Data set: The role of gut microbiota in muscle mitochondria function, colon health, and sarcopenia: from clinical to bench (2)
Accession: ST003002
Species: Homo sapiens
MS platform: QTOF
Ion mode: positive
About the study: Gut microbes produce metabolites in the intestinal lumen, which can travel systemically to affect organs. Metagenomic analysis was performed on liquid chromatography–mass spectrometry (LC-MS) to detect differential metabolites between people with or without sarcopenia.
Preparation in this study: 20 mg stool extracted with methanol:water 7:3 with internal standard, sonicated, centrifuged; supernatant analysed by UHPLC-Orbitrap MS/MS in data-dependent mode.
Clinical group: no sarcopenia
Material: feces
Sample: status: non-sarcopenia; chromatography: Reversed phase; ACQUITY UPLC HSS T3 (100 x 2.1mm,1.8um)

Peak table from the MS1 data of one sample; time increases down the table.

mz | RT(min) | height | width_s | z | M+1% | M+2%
409.256 | 9.82 | 5.7e2 | 11 | - | - | -
429.319 | 9.83 | 6.2e2 | 3 | - | - | -
541.334 | 9.83 | 4.1e2 | 5 | - | - | -
482.324 | 9.83 | 3.4e2 | 2 | - | - | -
265.253 | 9.84 | 1.3e3 | 5 | - | - | -
639.485 | 9.84 | 6.6e2 | 5 | - | - | -
501.355 | 9.84 | 5.5e2 | 7 | - | - | -
352.246 | 9.84 | 5.5e2 | 2 | - | - | -
80.948 | 9.84 | 5.4e2 | 3 | - | - | -
398.220 | 9.84 | 3.0e2 | 2 | - | - | -
517.349 | 9.84 | 2.7e2 | 6 | - | - | -
345.237 | 9.85 | 1.3e3 | 7 | - | - | -
420.308 | 9.85 | 1.0e3 | 3 | - | - | -
433.304 | 9.86 | 8.6e2 | 5 | - | - | -
445.304 | 9.87 | 3.3e2 | 2 | - | - | -
372.290 | 9.87 | 1.4e3 | 5 | 1 | 23 | -
344.279 | 9.88 | 7.2e2 | 3 | - | - | -
415.328 | 9.88 | 3.8e2 | 2 | - | - | -
349.234 | 9.89 | 4.4e2 | 2 | - | - | -
207.159 | 9.89 | 3.1e2 | 8 | - | - | -
444.310 | 9.90 | 3.7e2 | 3 | - | - | -
448.342 | 9.91 | 7.7e2 | 4 | - | - | -
452.317 | 9.91 | 4.1e2 | 4 | - | - | -
457.290 | 9.92 | 5.5e2 | 4 | - | - | -
430.331 | 9.92 | 4.0e2 | 3 | - | - | -
81.070 | 9.92 | 3.7e2 | 3 | - | - | -
470.324 | 9.92 | 1.2e3 | 5 | 1 | 36 | -
454.388 | 9.92 | 4.6e2 | 12 | - | - | -
95.086 | 9.92 | 3.3e2 | 6 | - | - | -
526.430 | 9.93 | 2.8e2 | 6 | - | - | -
158.964 | 9.94 | 3.4e2 | 14 | - | - | -
479.298 | 9.95 | 4.3e2 | 2 | - | - | -
590.309 | 9.96 | 1.4e3 | 4 | - | - | -
570.456 | 9.96 | 2.6e2 | 4 | - | - | -
98.975 | 9.97 | 5.5e2 | 12 | - | - | -
688.520 | 9.97 | 4.9e2 | 7 | - | - | -
592.321 | 9.97 | 3.4e2 | 3 | - | - | -
341.266 | 9.97 | 9.8e2 | 3 | - | - | -
319.224 | 9.97 | 4.6e2 | 10 | - | - | -
305.245 | 9.97 | 4.4e2 | 9 | - | - | -
104.993 | 9.98 | 5.6e2 | 9 | - | - | -
80.948 | 9.98 | 3.6e2 | 5 | - | - | -
87.044 | 9.99 | 1.3e3 | 12 | - | - | -
524.370 | 10.00 | 5.9e2 | 6 | - | - | -
293.247 | 10.00 | 4.3e2 | 3 | - | - | -
427.360 | 10.00 | 3.9e2 | 29 | - | - | -
297.242 | 10.00 | 3.8e2 | 11 | - | - | -
279.232 | 10.00 | 3.8e2 | 10 | - | - | -
452.321 | 10.00 | 2.5e2 | 2 | - | - | -
163.133 | 10.01 | 4.6e2 | 9 | - | - | -
205.143 | 10.02 | 7.6e2 | 12 | - | - | -
371.294 | 10.02 | 5.4e2 | 3 | - | - | -
644.493 | 10.03 | 8.7e2 | 8 | 1 | 32 | -
107.967 | 10.05 | 6.1e2 | 33 | - | - | -
94.041 | 10.05 | 4.0e2 | 26 | - | - | -
605.422 | 10.05 | 3.9e2 | 5 | - | - | -
600.467 | 10.06 | 1.3e3 | 7 | 1 | 31 | -
529.889 | 10.06 | 4.6e2 | 35 | - | - | -
455.334 | 10.07 | 5.3e2 | 5 | - | - | -
641.471 | 10.08 | 1.2e3 | 3 | 1 | 45 | -
316.285 | 10.08 | 5.5e2 | 4 | - | - | -
619.488 | 10.08 | 5.3e2 | 2 | - | - | -
561.396 | 10.09 | 6.0e2 | 6 | - | - | -
485.323 | 10.11 | 6.4e2 | 8 | - | - | -
471.307 | 10.12 | 4.6e2 | 3 | - | - | -
357.278 | 10.12 | 3.3e2 | 2 | - | - | -
517.370 | 10.12 | 7.1e2 | 8 | - | - | -
466.352 | 10.12 | 5.1e2 | 3 | - | - | -
229.140 | 10.12 | 3.3e2 | 10 | - | - | -
412.341 | 10.13 | 9.6e2 | 3 | 1 | 34 | -
434.324 | 10.13 | 9.4e2 | 4 | - | - | -
469.392 | 10.13 | 4.6e2 | 8 | - | - | -
446.331 | 10.13 | 2.9e2 | 5 | - | - | -
526.430 | 10.14 | 3.7e2 | 21 | - | - | -
658.472 | 10.14 | 3.6e2 | 2 | - | - | -
89.060 | 10.14 | 3.2e2 | 11 | - | - | -
473.344 | 10.15 | 1.1e3 | 6 | - | - | -
207.159 | 10.15 | 2.6e2 | 5 | - | - | -
305.245 | 10.16 | 4.0e2 | 13 | - | - | -
614.446 | 10.16 | 5.3e2 | 2 | - | - | -
445.331 | 10.17 | 6.5e2 | 10 | - | - | -
408.375 | 10.17 | 3.8e2 | 2 | - | - | -
482.404 | 10.17 | 3.1e2 | 24 | - | - | -
457.367 | 10.18 | 3.9e2 | 2 | - | - | -
158.964 | 10.18 | 3.4e2 | 4 | - | - | -
341.266 | 10.19 | 3.8e2 | 6 | - | - | -
363.310 | 10.19 | 3.3e2 | 4 | - | - | -
423.361 | 10.20 | 3.6e2 | 3 | - | - | -
151.096 | 10.20 | 2.9e2 | 7 | - | - | -
385.292 | 10.21 | 7.5e2 | 7 | - | - | -
461.362 | 10.21 | 5.6e2 | 5 | - | - | -
163.133 | 10.21 | 4.0e2 | 14 | - | - | -
443.349 | 10.21 | 3.8e2 | 3 | - | - | -
195.123 | 10.21 | 3.1e2 | 6 | - | - | -
380.337 | 10.21 | 9.1e2 | 8 | - | - | -
425.214 | 10.21 | 6.6e2 | 2 | - | - | -
570.456 | 10.21 | 2.7e2 | 6 | - | - | -
419.278 | 10.22 | 4.0e2 | 5 | - | - | -
441.261 | 10.22 | 3.6e2 | 14 | - | - | -
228.129 | 10.25 | 4.0e2 | 12 | - | - | -
